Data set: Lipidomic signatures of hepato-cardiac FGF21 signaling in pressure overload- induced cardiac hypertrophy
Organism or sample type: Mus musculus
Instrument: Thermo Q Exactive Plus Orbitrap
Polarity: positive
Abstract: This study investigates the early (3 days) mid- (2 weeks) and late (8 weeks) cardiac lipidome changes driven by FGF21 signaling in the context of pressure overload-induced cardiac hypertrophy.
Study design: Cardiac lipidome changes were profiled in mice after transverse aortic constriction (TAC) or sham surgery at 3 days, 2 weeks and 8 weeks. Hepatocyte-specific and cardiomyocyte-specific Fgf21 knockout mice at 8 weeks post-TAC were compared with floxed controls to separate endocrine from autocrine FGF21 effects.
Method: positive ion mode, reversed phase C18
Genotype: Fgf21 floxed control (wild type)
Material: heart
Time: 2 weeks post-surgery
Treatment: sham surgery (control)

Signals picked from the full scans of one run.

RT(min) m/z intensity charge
3.87 424.378 9.2e4 -
3.87 808.549 8.9e4 -
3.87 593.489 7.9e4 -
3.88 665.510 1.2e5 1
3.89 826.539 2.1e5 1
3.90 668.568 1.8e5 1
3.94 580.516 6.9e5 1
3.97 488.882 8.0e4 2
4.00 810.543 8.1e4 1
4.02 211.193 2.1e5 1
4.03 962.741 1.1e6 1
4.03 321.585 4.7e5 3
4.04 594.450 1.4e5 1
4.06 886.560 1.1e5 1
4.06 387.289 1.0e5 -
4.07 385.273 1.1e5 -
4.07 445.367 1.1e5 -
4.08 856.513 8.0e5 1
4.08 344.294 1.2e5 -
4.10 612.164 1.9e5 1
4.10 878.495 1.3e5 1
4.11 1006.767 2.5e6 1
4.11 336.260 8.7e5 3
4.11 784.491 1.1e5 1
4.13 801.553 1.9e5 1
4.13 828.564 9.2e4 -
4.13 829.584 9.0e4 1
4.14 624.541 1.5e5 1
4.15 195.123 1.4e5 -
4.15 227.206 9.5e4 -
4.17 337.273 4.7e5 1
4.17 424.334 2.0e5 1
4.17 882.528 1.9e5 1
4.17 788.544 1.8e5 1
4.17 793.500 1.0e5 1
4.20 225.209 2.6e5 -
4.20 766.481 1.3e5 1
4.21 536.489 5.8e5 1
4.21 776.581 9.0e4 1
4.25 802.539 5.3e5 1
4.26 852.554 1.5e6 1
4.26 874.536 8.5e4 1
4.27 496.473 2.5e5 1
4.27 195.123 1.3e5 -
4.29 796.549 9.1e4 1
4.32 354.300 2.1e6 2
4.32 707.594 2.0e6 1
4.32 412.306 4.5e5 2
4.32 778.538 1.9e5 -
4.34 832.512 8.1e5 1
4.34 854.494 1.4e5 1
4.35 1006.766 1.4e6 1
4.35 336.259 2.9e5 3
4.35 623.503 8.0e4 -
4.37 850.596 1.7e5 1
4.39 752.522 2.1e5 1
4.39 737.603 1.1e5 1
4.40 848.579 1.8e5 1
4.40 195.123 1.5e5 -
4.40 866.590 1.1e5 -
4.41 340.320 4.6e5 1
4.42 787.595 2.4e5 1
4.42 580.514 1.3e5 1
4.43 858.528 9.7e4 -
4.45 823.604 1.4e6 1
4.45 412.305 6.4e5 2
4.45 693.541 3.8e5 1
4.46 514.534 5.8e5 1
4.46 850.535 3.9e5 1
4.46 424.487 3.4e5 1
4.48 776.232 3.0e5 1
4.48 742.481 9.1e4 1
4.48 956.478 7.9e4 -
4.48 803.243 7.8e4 -
4.51 810.507 5.2e5 1
4.51 618.465 2.9e5 1
4.51 632.480 1.6e5 1
4.52 808.513 2.4e5 1
4.54 522.465 1.5e6 1
4.54 536.480 9.8e5 1
4.54 435.360 5.4e5 1
4.54 492.462 4.3e5 1
4.54 728.523 2.0e5 1
4.54 480.418 2.0e5 1
4.54 494.433 1.7e5 -
4.54 562.541 7.7e4 -
4.56 838.560 4.4e5 1
4.56 339.289 3.8e5 1
4.56 385.273 2.7e5 1
4.56 843.515 1.6e5 1
4.56 821.533 8.2e4 -
4.57 766.554 1.5e5 1
4.57 724.507 1.0e5 -
4.57 647.423 8.2e4 -
4.59 752.538 3.0e5 1
4.59 710.491 1.4e5 1
4.59 723.486 1.4e5 -
4.60 717.555 5.8e5 1
4.63 608.466 8.6e5 1
4.63 806.534 9.4e4 1
4.64 525.499 7.3e5 1
4.64 438.394 5.1e5 1
4.64 539.515 3.6e5 1
4.64 483.452 2.0e5 1
4.64 497.468 1.4e5 -
4.68 796.549 1.0e5 1
4.68 947.648 1.0e5 1
4.68 647.504 9.9e4 1
4.70 933.632 2.0e5 1
4.70 863.555 1.3e5 1
4.71 900.553 7.5e5 1
4.71 808.489 5.8e5 1
4.71 512.467 1.6e5 1
4.71 514.483 1.5e5 -
4.71 830.471 1.5e5 1
4.71 936.622 9.5e4 -
4.73 429.372 1.6e6 1
4.73 754.538 7.1e5 1
4.73 427.378 4.3e5 1
4.73 472.436 4.1e5 1
4.73 894.600 2.8e5 1
4.73 486.451 2.4e5 1
4.73 816.553 2.2e5 1
4.73 444.404 1.3e5 -
4.73 528.498 8.9e4 -
4.73 479.370 8.8e4 -
4.75 376.313 1.3e6 2
4.78 854.569 7.1e5 1
4.78 826.535 3.9e5 1
4.78 697.525 1.9e5 1
4.79 675.544 2.0e6 1
4.79 736.491 4.9e5 1
4.79 850.574 1.6e5 1
4.82 623.464 1.7e6 2
4.82 415.977 7.8e5 3
4.82 623.503 6.1e5 1
4.82 1245.919 2.7e5 1
4.82 790.538 2.3e5 1
4.82 905.515 2.1e5 1
4.82 883.533 1.6e5 -
4.82 445.367 1.1e5 -
4.83 707.557 2.0e5 1
4.83 516.332 8.1e4 -
4.86 781.547 1.5e5 -
4.87 800.520 5.6e5 1
4.88 762.544 1.2e5 1
4.92 884.542 1.1e5 1
4.95 430.653 1.4e6 3
4.95 678.507 7.7e5 1
4.95 323.241 1.1e5 2
4.96 1289.944 7.2e5 1
4.96 802.536 4.4e5 1
4.96 812.558 3.0e5 1
4.96 323.492 1.0e5 -
4.96 649.519 9.0e4 1
4.96 926.575 8.7e4 1
4.97 468.404 3.9e5 1
4.97 858.504 1.9e5 1
4.97 195.122 1.5e5 -
4.97 822.563 1.1e5 1
4.97 712.491 9.1e4 1
4.97 390.285 7.9e4 -
4.99 836.522 1.9e6 1
5.00 723.541 1.2e6 1
5.00 448.435 2.1e5 1
5.00 766.538 1.5e5 1
5.00 774.507 9.8e4 1
5.00 739.514 8.2e4 -
5.02 337.273 2.4e5 1
5.02 339.289 2.4e5 1
5.02 790.559 1.4e5 1
5.02 806.513 1.3e5 1
5.02 838.608 1.0e5 1
5.03 705.554 3.3e5 1
5.03 912.622 2.5e5 1
5.03 712.527 8.6e4 1
5.03 892.525 8.5e4 -
5.05 842.509 7.9e4 -
5.07 762.507 1.3e6 1
5.07 812.522 4.3e5 1
5.07 870.600 1.3e5 1
5.07 784.489 1.3e5 1
5.07 719.569 1.1e5 1
5.07 734.535 1.0e5 -
5.07 775.562 8.2e4 -
5.08 816.553 9.7e5 1
5.08 808.512 3.6e5 1
5.08 814.575 2.0e5 -
5.09 766.554 9.6e4 1
5.11 826.535 7.4e5 1
5.11 911.513 7.8e4 -
5.12 862.606 2.6e5 1
5.12 498.415 7.8e4 -
5.14 599.504 1.8e6 1
5.14 876.559 1.0e6 1
5.14 859.533 4.5e5 1
5.14 881.515 4.0e5 1
5.14 383.330 1.8e5 1
5.14 904.591 1.5e5 1
5.14 903.496 1.0e5 1
